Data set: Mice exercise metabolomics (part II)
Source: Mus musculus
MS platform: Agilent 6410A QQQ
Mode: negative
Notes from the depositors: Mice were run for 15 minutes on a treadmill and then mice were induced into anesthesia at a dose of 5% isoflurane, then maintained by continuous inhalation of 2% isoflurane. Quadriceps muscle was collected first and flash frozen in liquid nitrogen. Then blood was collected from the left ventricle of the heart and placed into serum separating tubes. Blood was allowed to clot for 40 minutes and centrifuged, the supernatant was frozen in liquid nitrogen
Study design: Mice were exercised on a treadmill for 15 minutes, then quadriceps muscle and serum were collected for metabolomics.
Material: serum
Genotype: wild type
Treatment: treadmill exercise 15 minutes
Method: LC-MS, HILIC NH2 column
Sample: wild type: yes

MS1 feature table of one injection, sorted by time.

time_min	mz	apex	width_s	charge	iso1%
16.95	156.934	1.8e3	23	-	-
16.95	272.867	1.7e3	13	-	-
16.95	305.048	1.5e3	43	-	-
16.95	212.902	1.1e3	8	-	-
16.97	252.924	3.6e3	11	-	-
16.97	190.892	1.4e3	4	-	-
16.98	442.767	1.7e3	23	-	-
16.98	292.872	1.3e3	8	-	-
16.98	171.139	8.7e2	33	-	-
16.98	392.856	8.7e2	20	-	-
16.98	356.848	8.5e2	8	-	-
17.00	255.232	3.4e3	7	-	-
17.00	283.264	1.6e3	9	-	-
17.02	426.792	9.9e2	19	-	-
17.02	133.013	9.2e2	9	-	-
17.03	196.931	1.1e3	10	-	-
17.05	444.766	9.4e2	48	-	-
17.07	157.126	1.4e3	8	-	-
17.07	136.930	1.3e3	7	-	-
17.07	776.635	8.5e2	40	-	-
17.08	292.867	1.4e3	38	-	-
17.08	286.838	8.4e2	13	-	-
17.10	374.845	2.0e3	45	-	-
17.10	624.725	1.6e3	26	-	-
17.12	488.794	2.9e3	47	-	-
17.12	212.904	1.3e3	6	-	-
17.13	291.032	2.6e3	40	-	-
17.15	305.045	1.0e3	7	-	-
17.17	190.895	1.5e3	15	-	-
17.18	252.850	2.3e3	36	-	-
17.18	640.701	2.2e3	41	-	-
17.18	196.941	1.0e3	11	-	-
17.20	506.767	1.4e3	42	-	-
17.20	212.904	1.2e3	32	-	-
17.20	820.678	1.2e3	37	-	-
17.22	256.913	9.5e2	4	-	-
17.22	308.828	8.8e2	37	-	-
17.23	586.770	3.5e3	39	-	-
17.23	175.948	1.5e3	44	-	-
17.23	490.768	1.1e3	37	-	-
17.25	572.759	1.2e3	13	-	-
17.25	195.074	1.1e3	19	-	-
17.27	370.835	2.3e3	47	-	-
17.27	444.760	8.4e2	9	-	-
17.28	372.837	3.0e3	39	-	-
17.28	512.809	1.2e3	18	-	-
17.28	590.737	9.8e2	38	-	-
17.28	472.817	9.6e2	38	-	-
17.28	546.727	8.8e2	31	-	-
17.30	292.923	1.7e3	37	-	-
17.30	708.695	8.5e2	25	-	-
17.32	350.827	2.7e3	46	-	-
17.32	430.855	2.1e3	38	-	-
17.32	508.767	1.8e3	45	-	-
17.32	156.991	9.7e2	31	-	-
17.35	548.815	3.4e3	36	-	-
17.35	604.744	1.7e3	38	-	-
17.35	233.041	1.0e3	26	-	-
17.35	331.039	8.4e2	9	-	-
17.37	724.673	1.7e3	35	-	-
17.38	414.848	2.5e3	20	-	-
17.38	412.881	2.3e3	28	-	-
17.38	118.953	1.2e3	54	-	-
17.38	331.045	8.7e2	12	-	-
17.38	740.676	8.5e2	30	-	-
17.40	798.695	1.0e3	28	-	-
17.40	474.805	9.0e2	17	-	-
17.42	738.678	2.2e3	39	-	-
17.42	190.895	9.5e2	15	-	-
17.43	588.740	3.1e3	37	-	-
17.43	550.781	3.0e3	31	-	-
17.43	158.927	2.8e3	36	-	-
17.43	468.811	2.6e3	39	-	-
17.43	566.788	2.6e3	34	-	-
17.43	156.936	2.1e3	34	-	-
17.45	836.653	2.2e3	29	-	-
17.45	822.650	1.6e3	29	-	-
17.45	292.872	1.5e3	19	-	-
17.45	722.703	1.4e3	41	-	-
17.45	336.883	1.2e3	37	-	-
17.47	686.717	2.4e3	33	-	-
17.47	662.764	1.5e3	24	-	-
17.47	436.820	1.2e3	37	-	-
17.48	332.880	4.0e3	30	-	-
17.48	414.845	2.8e3	10	-	-
17.48	702.719	1.7e3	35	-	-
17.48	196.949	1.3e3	6	-	-
17.48	316.877	1.2e3	23	-	-
17.48	177.056	1.1e3	33	-	-
17.50	296.872	3.2e3	45	-	-
17.50	470.812	1.9e3	41	-	-
17.52	230.914	1.4e3	42	-	-
17.52	356.849	1.2e3	36	-	-
17.52	233.040	1.0e3	9	-	-
17.52	354.841	1.0e3	18	-	-
17.52	708.689	8.7e2	10	-	-
17.53	684.746	2.5e3	36	-	-
17.53	454.816	1.3e3	36	-	-
17.57	312.878	3.1e3	33	-	-
17.57	394.847	2.0e3	38	1	19
17.57	572.762	1.2e3	45	-	-
17.57	196.939	9.8e2	5	-	-
17.58	190.891	1.0e3	6	-	-
17.58	693.997	8.5e2	33	1	30
17.60	326.988	8.4e2	16	-	-
17.62	248.974	2.8e3	67	-	-
17.62	229.013	2.7e3	35	-	-
17.63	604.069	1.0e3	9	-	-
17.65	272.088	1.7e3	8	-	-
17.65	1040.035	1.4e3	13	-	-
17.65	883.009	1.2e3	6	1	32
17.65	997.015	1.2e3	122	-	-
17.65	235.913	8.4e2	13	-	-
17.65	1031.985	8.4e2	12	-	-
17.67	633.127	2.5e3	7	1	31
17.67	460.028	2.5e3	7	1	16
17.67	178.885	1.9e3	22	-	-
17.67	172.902	1.5e3	9	-	-
17.67	785.031	1.4e3	7	-	-
17.68	497.984	4.0e3	7	1	15
17.68	440.027	1.9e3	6	-	-
17.68	996.402	1.3e3	5	1	51
17.68	725.109	1.1e3	4	-	-
17.68	121.031	1.0e3	11	-	-
17.68	256.235	8.2e2	11	-	-
17.70	136.894	3.9e3	7	-	-
17.70	272.881	3.7e3	5	-	-
17.70	157.124	1.6e3	52	-	-
17.70	437.976	1.4e3	6	-	-
17.70	116.930	1.3e3	6	-	-
17.70	687.055	1.2e3	7	-	-
17.70	384.033	1.2e3	7	-	-
17.70	307.077	1.1e3	9	-	-
17.70	1104.553	1.1e3	6	1	48
17.70	135.897	9.1e2	6	-	-
17.72	573.292	2.4e3	6	1	39
17.72	435.982	2.3e3	7	-	-
17.72	559.278	1.9e3	8	1	31
17.72	136.933	1.6e3	7	-	-
17.72	195.910	1.2e3	7	-	-
17.73	587.306	3.4e3	7	1	37
17.73	138.942	8.9e2	21	-	-
17.75	60.995	8.6e2	21	-	-
17.77	162.841	1.1e3	8	-	-
17.77	116.962	1.0e3	22	-	-
17.77	258.923	8.8e2	8	-	-
17.77	503.275	8.5e2	26	-	-
17.77	168.839	8.3e2	8	-	-
17.78	288.912	2.6e3	15	-	-
17.78	325.022	1.9e3	12	1	20
17.78	170.835	1.1e3	7	-	-
17.78	136.864	9.9e2	7	-	-
17.78	199.806	9.5e2	11	-	-
17.78	268.906	9.5e2	9	-	-
17.78	287.913	9.4e2	9	-	-
17.78	596.019	8.5e2	11	-	-
17.80	195.811	1.5e3	8	-	-
17.80	345.091	1.2e3	13	-	-
17.80	489.277	9.8e2	13	-	-
17.80	268.899	9.8e2	7	-	-
17.82	136.937	1.8e3	6	-	-
17.82	132.870	1.6e3	13	-	-
17.82	487.284	1.6e3	15	-	-
17.82	197.808	1.5e3	7	-	-
17.82	364.888	9.3e2	4	-	-
17.83	292.890	1.1e3	6	-	-
17.83	997.006	9.7e2	11	-	-
17.83	141.020	8.4e2	9	-	-
17.83	327.016	8.2e2	8	-	-
17.85	274.055	1.8e3	12	-	-
17.85	173.960	9.6e2	24	-	-
17.85	171.140	9.5e2	92	-	-
17.85	285.103	9.1e2	20	-	-
17.85	470.259	8.7e2	8	-	-
17.87	339.036	1.1e3	14	-	-
17.87	776.358	8.2e2	8	-	-
17.88	258.925	8.7e2	11	-	-
17.90	775.358	1.6e3	9	2	79
17.90	556.904	9.8e2	14	-	-
17.90	532.863	8.2e2	14	-	-
17.92	283.266	1.9e3	76	-	-
17.92	275.091	1.9e3	5	-	-
17.92	194.907	1.9e3	8	-	-
17.92	480.912	8.4e2	15	-	-
17.93	520.929	2.7e3	13	-	-
17.93	496.894	1.2e3	21	-	-
17.95	466.998	2.8e3	20	-	-
17.95	261.070	2.5e3	7	-	-
17.95	195.809	9.6e2	17	-	-
17.95	534.858	8.4e2	17	-	-
17.97	442.956	3.6e3	31	1	23
17.98	868.975	3.5e3	18	1	39
17.98	890.959	1.0e3	14	-	-
17.98	177.044	8.4e2	7	-	-
18.00	460.925	3.7e3	21	-	-
18.00	792.995	2.6e3	23	1	32
18.00	580.969	2.2e3	20	-	-
18.00	853.000	1.8e3	24	-	-
18.00	157.125	1.6e3	59	-	-
18.00	828.958	1.3e3	24	-	-
